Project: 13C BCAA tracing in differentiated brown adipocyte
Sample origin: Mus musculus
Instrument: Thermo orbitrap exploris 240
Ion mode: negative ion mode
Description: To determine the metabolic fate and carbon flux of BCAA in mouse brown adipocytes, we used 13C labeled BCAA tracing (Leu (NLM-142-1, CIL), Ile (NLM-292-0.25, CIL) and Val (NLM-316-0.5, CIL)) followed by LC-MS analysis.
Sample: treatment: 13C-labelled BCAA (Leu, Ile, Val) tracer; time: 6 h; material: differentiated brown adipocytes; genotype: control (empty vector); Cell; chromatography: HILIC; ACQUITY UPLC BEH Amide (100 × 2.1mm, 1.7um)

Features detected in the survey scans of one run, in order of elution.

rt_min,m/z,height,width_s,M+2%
2.01,292.8916,1.7e5,20,-
2.01,162.0197,1.6e5,16,-
2.01,187.1341,1.4e5,11,-
2.01,212.9706,1.4e5,10,-
2.01,138.9707,1.3e5,31,-
2.01,235.0825,1.3e5,7,-
2.01,233.9788,1.3e5,16,-
2.01,250.9686,1.2e5,17,-
2.01,245.1395,1.2e5,5,-
2.01,275.0862,1.2e5,18,-
2.01,268.9793,1.2e5,15,-
2.01,237.0073,1.2e5,15,-
2.01,216.1065,1.1e5,10,-
2.01,178.0510,1.0e5,16,-
2.01,339.0877,9.6e4,6,-
2.01,207.0817,9.2e4,6,-
2.01,285.1823,8.6e4,6,-
2.01,257.0156,8.3e4,15,-
2.01,194.9398,8.2e4,13,-
2.01,235.0645,8.2e4,5,-
2.01,222.9533,8.0e4,30,-
2.01,305.1720,8.0e4,20,-
2.01,295.1037,7.8e4,5,-
2.01,168.9994,7.6e4,9,-
2.01,287.0887,7.6e4,6,-
2.01,180.0302,7.1e4,27,-
2.03,340.1068,8.8e5,3,-
2.03,237.0617,6.8e5,19,-
2.03,161.0026,6.8e5,15,-
2.03,164.0353,6.2e5,13,-
2.03,293.1761,6.0e5,16,-
2.03,215.0231,4.8e5,10,-
2.03,325.1846,3.1e5,10,-
2.03,311.1689,3.0e5,9,-
2.03,281.2488,2.9e5,15,-
2.03,78.9189,2.9e5,10,-
2.03,80.9168,2.8e5,6,-
2.03,153.9816,2.6e5,6,-
2.03,117.0365,2.5e5,11,-
2.03,193.0256,2.0e5,14,-
2.03,474.1302,1.9e5,6,-
2.03,223.0824,1.8e5,4,-
2.03,297.1532,1.7e5,6,-
2.03,239.0230,1.5e5,9,-
2.03,209.0837,1.5e5,10,-
2.03,487.3279,1.4e5,9,-
2.03,150.0232,1.4e5,12,-
2.03,339.1995,1.4e5,12,-
2.03,144.0302,1.2e5,17,-
2.03,316.9251,1.0e5,7,-
2.03,125.0357,9.0e4,15,-
2.03,238.0392,7.9e4,5,-
2.03,265.1481,7.7e4,20,-
2.03,203.0563,7.6e4,9,-
2.03,159.0299,7.4e4,20,-
2.03,201.0670,7.0e4,14,-
2.03,207.0874,7.0e4,8,-
2.03,325.1144,6.9e4,8,-
2.04,140.9864,1.1e6,72,-
2.04,211.0280,1.1e6,12,-
2.04,153.0655,6.1e5,19,-
2.04,202.0730,6.0e5,14,-
2.04,148.0405,5.8e5,14,-
2.04,202.0725,5.7e5,8,-
2.04,165.0669,5.3e5,15,-
2.04,135.9452,4.5e5,93,-
2.04,396.9307,4.1e5,14,-
2.04,355.0878,2.7e5,14,-
2.04,288.9511,2.5e5,13,-
2.04,184.0285,2.0e5,20,-
2.04,199.9782,1.9e5,12,-
2.04,392.9049,1.8e5,16,-
2.04,152.0064,1.8e5,12,-
2.04,265.0751,1.7e5,20,-
2.04,146.0248,1.7e5,18,-
2.04,155.9470,1.4e5,17,-
2.04,154.0372,1.2e5,20,-
2.04,162.0772,1.1e5,13,-
2.04,292.1920,1.1e5,12,-
2.04,330.9564,1.1e5,14,-
2.04,267.0543,1.1e5,10,-
2.04,121.9918,1.1e5,17,-
2.04,342.0873,1.0e5,5,-
2.04,277.0137,9.9e4,16,-
2.04,187.0977,9.9e4,15,-
2.04,95.9761,9.7e4,16,-
2.04,103.0312,9.5e4,18,-
2.04,299.0444,8.3e4,7,-
2.04,277.0332,8.2e4,24,-
2.04,126.0197,7.9e4,21,-
2.04,222.0983,7.4e4,11,-
2.05,117.0194,4.0e5,28,-
2.05,347.2799,3.5e5,16,-
2.05,175.0248,3.3e5,15,-
2.05,202.0704,3.2e5,8,-
2.05,88.0404,1.7e5,15,-
2.05,156.0014,1.4e5,50,-
2.05,269.2487,1.0e5,18,-
2.05,223.0461,9.7e4,16,-
2.05,179.0714,8.3e4,13,-
2.05,474.9082,7.4e4,10,-
2.05,97.0043,7.4e4,53,-
2.07,221.0667,6.8e5,10,-
2.07,281.1244,4.1e5,12,-
2.07,259.9995,2.6e5,12,-
2.07,159.1027,1.8e5,17,-
2.07,311.0442,1.4e5,10,-
2.07,207.0511,1.2e5,20,-
2.07,234.9760,1.2e5,16,-
2.07,152.9863,1.1e5,10,-
2.07,130.0147,8.7e4,14,-
2.07,105.0194,8.4e4,11,-
2.07,282.0653,8.0e4,4,-
2.07,226.0293,7.4e4,15,-
2.07,99.0200,7.1e4,16,-
2.08,168.0666,5.8e5,13,-
2.08,202.0866,5.0e5,18,-
2.08,151.0644,4.5e5,10,-
2.08,285.0106,4.2e5,11,-
2.08,129.0139,4.0e5,19,-
2.08,112.0234,3.7e5,15,-
2.08,202.0884,2.7e5,10,-
2.08,208.0827,2.4e5,15,-
2.08,474.8539,1.5e5,13,-
2.08,132.0384,1.3e5,20,-
2.08,149.0246,1.3e5,15,-
2.08,185.1184,1.2e5,16,-
2.08,136.9913,1.1e5,21,-
2.08,147.0299,1.1e5,16,-
2.08,195.0507,1.0e5,11,-
2.08,490.8281,7.1e4,10,-
2.08,136.0405,7.1e4,22,-
2.08,160.9744,7.0e4,10,-
2.10,276.0297,5.0e5,59,-
2.10,163.0401,3.1e5,35,-
2.10,375.3113,2.2e5,15,-
2.10,247.9995,2.2e5,10,-
2.10,191.0802,1.7e5,7,-
2.10,235.1817,1.6e5,15,-
2.10,112.9993,1.4e5,17,-
2.10,100.0121,1.2e5,10,-
2.10,133.9959,9.8e4,10,-
2.10,127.0151,7.8e4,27,-
2.10,118.9926,7.5e4,49,-
2.10,116.0718,7.0e4,10,-
2.11,183.0874,7.9e5,10,-
2.11,99.0088,5.8e5,10,-
2.11,72.9931,5.5e5,18,-
2.11,137.0456,3.0e5,16,-
2.11,121.0885,2.6e5,14,-
2.11,267.0908,2.6e5,16,-
2.11,330.9020,2.3e5,16,-
2.11,226.0433,2.2e5,10,-
2.11,233.0100,2.0e5,12,-
2.11,327.1300,1.6e5,19,-
2.11,114.9364,1.4e5,9,-
2.11,161.0357,1.2e5,13,-
2.11,295.1400,1.2e5,16,-
2.11,167.0350,1.1e5,26,-
2.11,206.0207,1.0e5,43,-
2.11,158.9774,9.7e4,12,-
2.11,202.0656,9.6e4,21,-
2.11,111.0313,9.5e4,17,-
2.11,212.0314,9.0e4,10,-
2.11,195.0411,8.7e4,16,-
2.11,156.9442,8.4e4,20,-
2.11,108.0125,8.2e4,13,-
2.11,207.0332,7.4e4,7,-
2.13,414.8870,2.6e5,13,-
2.13,307.0469,2.2e5,10,-
2.13,136.1075,1.9e5,14,-
2.13,175.0432,1.8e5,10,-
2.13,412.9046,1.7e5,15,-
2.13,112.0153,1.6e5,15,-
2.13,196.0252,1.0e5,36,-
2.13,173.1183,9.8e4,16,-
2.13,256.9576,9.7e4,15,-
2.13,74.0248,8.8e4,15,-
2.13,169.0871,8.0e4,31,-
2.13,275.0571,7.4e4,10,-
2.13,253.2174,7.1e4,20,-
2.14,127.0168,1.0e6,17,-
2.14,365.1173,3.8e5,16,-
2.14,161.0455,2.3e5,15,-
2.14,103.0037,1.8e5,12,-
2.14,336.9100,1.7e5,13,-
2.14,374.9486,1.5e5,16,-
2.14,194.0536,1.1e5,9,-
2.14,496.8902,9.6e4,11,-
2.14,84.0091,8.8e4,23,-
2.14,243.0543,8.3e4,8,-
2.14,254.9066,7.7e4,14,-
2.14,235.1200,7.6e4,15,-
2.14,249.0518,7.2e4,13,-
2.15,151.0652,4.0e5,20,-
2.15,227.2018,3.7e5,19,-
2.15,292.9770,2.1e5,12,-
2.15,270.9351,2.1e5,15,-
2.15,166.0622,1.8e5,69,-
2.15,114.0278,1.3e5,16,-
2.15,170.0459,1.2e5,9,-
2.15,122.9791,1.2e5,12,-
2.15,231.0874,1.2e5,9,-
2.15,276.9431,1.1e5,16,-
2.15,234.0079,1.1e5,6,-
2.15,430.8609,1.0e5,13,-
2.15,370.9538,9.8e4,11,-
2.15,126.0309,8.0e4,17,-
2.15,200.0022,7.7e4,13,-
2.15,197.0125,7.3e4,12,-
2.15,297.2437,7.2e4,18,-
2.15,160.0251,7.0e4,13,-
2.17,253.0207,3.0e5,13,-
2.17,336.9645,2.8e5,16,-
2.17,234.0984,1.7e5,16,-
2.17,238.0933,1.6e5,12,-
2.17,230.0243,1.5e5,54,-
2.17,103.0401,1.4e5,16,-
2.17,373.2957,1.3e5,10,-
2.17,163.0613,1.1e5,14,-
2.17,305.0233,1.0e5,28,-
2.17,352.9377,9.9e4,15,-
2.17,301.0000,9.8e4,14,-
2.17,113.0266,9.1e4,10,-
2.17,111.0088,8.8e4,19,-
2.17,205.0289,7.4e4,24,-
2.18,157.1234,3.5e5,18,-
2.18,180.0384,3.4e5,37,-
2.18,263.0346,1.7e5,13,-
2.18,98.0248,1.4e5,17,-
2.18,474.9651,1.2e5,14,-
2.18,338.9638,1.2e5,18,-
2.18,145.0871,1.1e5,22,-
2.18,227.1654,1.1e5,19,-
2.18,293.9455,9.7e4,20,-
2.18,96.0091,8.3e4,35,-
2.18,213.0770,7.8e4,15,-
2.18,176.0578,6.9e4,10,-
2.20,171.1391,2.2e5,15,-
2.20,214.0489,1.9e5,5,-
2.20,434.8614,1.7e5,16,-
2.20,308.1354,1.7e5,20,-
2.20,294.1197,1.2e5,14,-
2.20,365.0112,1.1e5,12,-
2.20,95.0251,1.0e5,52,-
2.20,277.0737,8.7e4,20,-
2.20,216.0460,8.3e4,8,-
2.20,391.0733,7.4e4,11,-
2.20,173.0819,7.3e4,26,-
2.21,215.0143,6.3e5,17,-
2.21,208.9346,9.1e4,8,-
2.21,112.0517,7.0e4,26,-
2.21,83.0251,6.9e4,72,-
2.23,228.0282,1.9e5,24,-
2.23,309.0707,1.8e5,14,-
2.23,195.0140,1.5e5,13,-
2.23,118.9696,1.0e5,18,-
2.23,339.0942,9.0e4,12,-
2.23,226.0126,8.2e4,17,-
2.23,273.0728,6.9e4,12,-
2.24,202.0731,6.7e5,19,-
2.24,202.0739,4.8e5,9,-
2.24,116.9725,2.7e5,19,-
2.24,79.9573,2.6e5,3,-
2.24,202.1001,8.9e4,18,-
2.26,306.1310,3.7e5,16,-
2.26,335.0034,8.5e4,6,-
2.27,253.0001,6.0e5,7,-
2.27,171.0017,4.2e5,6,-
2.27,171.9966,4.0e5,8,-
2.27,228.9556,2.7e5,8,-
2.27,96.9600,2.2e5,9,-
2.27,399.0714,1.3e5,6,-
2.27,166.0146,1.2e5,44,-
2.27,326.1541,7.2e4,17,-
2.28,364.9827,2.0e5,6,-
2.28,271.9487,1.3e5,9,-
2.28,340.9517,1.1e5,10,-
2.28,230.9525,7.3e4,9,-
2.30,255.9746,8.2e5,9,-
2.30,171.0001,4.8e5,9,-
2.30,171.0028,3.9e5,8,-
2.30,113.9914,2.6e5,13,-
2.30,202.0931,9.2e4,18,-
2.30,171.0046,8.6e4,9,-
2.30,198.9804,7.8e4,8,-
2.31,165.0557,1.1e6,30,-
2.31,149.0456,7.9e5,10,-
2.31,143.9915,2.8e5,20,-
2.31,107.0503,1.6e5,37,-
2.31,357.0825,1.2e5,17,-
2.31,244.1378,8.9e4,29,-
2.31,266.0447,8.2e4,13,-
2.31,170.9874,7.3e4,8,-
2.31,444.4060,7.1e4,9,-
2.33,295.1037,3.1e5,15,-
2.33,261.0382,2.8e5,18,-
2.33,271.0592,2.1e5,14,-
2.33,245.1144,1.4e5,16,-
2.33,109.9421,7.7e4,87,-
2.33,275.9910,7.5e4,14,-
2.34,235.0824,4.8e5,16,-
2.34,228.0708,3.8e5,15,-
2.34,407.1095,1.2e5,10,-
2.36,265.0412,6.5e5,14,-
2.36,298.0782,2.1e5,12,-
2.36,301.1062,1.9e5,15,-
2.36,212.0413,1.5e5,8,-
2.36,236.9935,9.1e4,30,-
2.37,325.1507,4.7e5,18,-
2.37,185.0223,3.3e5,10,-
2.37,349.1037,2.5e5,11,-
2.37,291.0666,2.1e5,13,-
2.37,87.0451,1.5e5,4,-
2.37,184.0615,9.9e4,15,-
2.37,351.0500,7.9e4,11,-
2.38,179.9890,5.8e5,66,-
2.38,328.1253,2.1e5,13,-
2.38,182.9887,1.8e5,63,-
2.38,204.0359,7.5e4,13,-
2.40,255.0472,2.4e5,25,-
2.40,187.0193,1.1e5,10,-
2.41,178.9881,1.1e5,15,-
2.42,219.9897,3.2e5,11,-
2.42,299.0774,3.1e5,18,-
2.44,181.0004,1.4e5,25,-
2.45,203.0326,6.8e5,17,-
2.45,206.0072,1.6e5,12,-
2.45,193.0718,1.4e5,9,-
2.45,231.0988,7.2e4,17,-
2.46,94.9808,5.3e5,9,-
2.46,182.0403,3.0e5,12,-
2.46,268.0214,1.1e5,20,-
2.46,217.0175,7.7e4,13,-
2.48,180.0337,5.5e5,11,-
2.48,167.9972,1.1e5,11,-
2.49,113.9914,3.5e5,22,-
2.49,225.0980,2.1e5,12,-
2.51,253.0931,2.2e5,12,-
2.51,211.0282,1.6e5,11,-
2.52,97.0407,1.2e5,14,-
2.52,181.0176,9.1e4,16,-
2.53,90.0184,1.4e5,5,-
2.55,165.0193,4.7e5,14,-
2.55,231.0276,2.4e5,11,-
2.55,242.1763,2.3e5,7,-
2.55,229.0486,7.2e4,14,-
2.56,207.9534,1.9e5,18,-
2.56,114.9948,1.9e5,41,-
2.56,135.0664,9.7e4,8,-
2.56,139.9910,9.0e4,22,-
2.56,281.0880,7.3e4,4,-
2.57,401.2404,2.6e5,18,-
2.57,186.0773,7.9e4,72,-
2.59,279.0294,3.3e5,72,-
2.59,280.0676,3.0e5,16,-
2.59,197.0569,1.9e5,41,-
2.59,162.9399,1.8e5,56,-
2.59,392.9191,1.5e5,17,-
2.59,264.0127,1.3e5,24,-
2.59,202.1020,9.4e4,11,-
2.59,121.9997,7.9e4,41,-
2.60,212.9807,8.8e5,22,10
2.60,164.0214,4.2e5,109,12
2.60,509.2888,3.5e5,20,-
2.60,180.0336,3.0e5,6,-
2.60,231.9436,2.7e5,49,-
2.60,281.9845,2.7e5,25,-
2.60,289.0333,2.5e5,9,-
2.60,207.9535,2.4e5,10,-
2.60,270.0886,1.6e5,13,-
2.60,124.9841,1.3e5,22,-
2.60,161.9137,1.3e5,28,-
2.60,323.1979,1.0e5,11,-
2.60,408.8931,9.6e4,16,-
2.60,359.0776,8.4e4,19,-
2.60,283.9518,6.9e4,15,-
2.62,202.0719,8.8e5,11,-
2.62,203.0743,5.7e5,10,-
2.62,187.9605,1.7e5,27,-
2.62,255.9683,1.5e5,12,-
2.62,201.0708,1.4e5,10,-
2.62,202.9773,1.0e5,20,-
2.62,243.8995,9.3e4,22,-
2.62,332.8954,9.1e4,16,-
2.62,276.9808,8.4e4,9,-
2.62,229.9450,7.9e4,23,-
2.62,234.9696,7.5e4,26,-
2.62,255.1138,7.1e4,11,-
2.63,498.2896,2.8e5,15,-
2.63,316.9213,1.3e5,21,-
2.63,426.2609,1.3e5,9,-
2.63,80.9652,1.3e5,21,-
2.63,275.0458,1.2e5,25,-
2.63,391.9819,1.1e5,23,-
2.63,323.9160,9.5e4,19,-
2.63,201.0070,9.5e4,20,-
2.63,137.9904,8.2e4,6,-
2.63,527.0010,7.7e4,6,-
2.63,200.9455,6.9e4,21,-
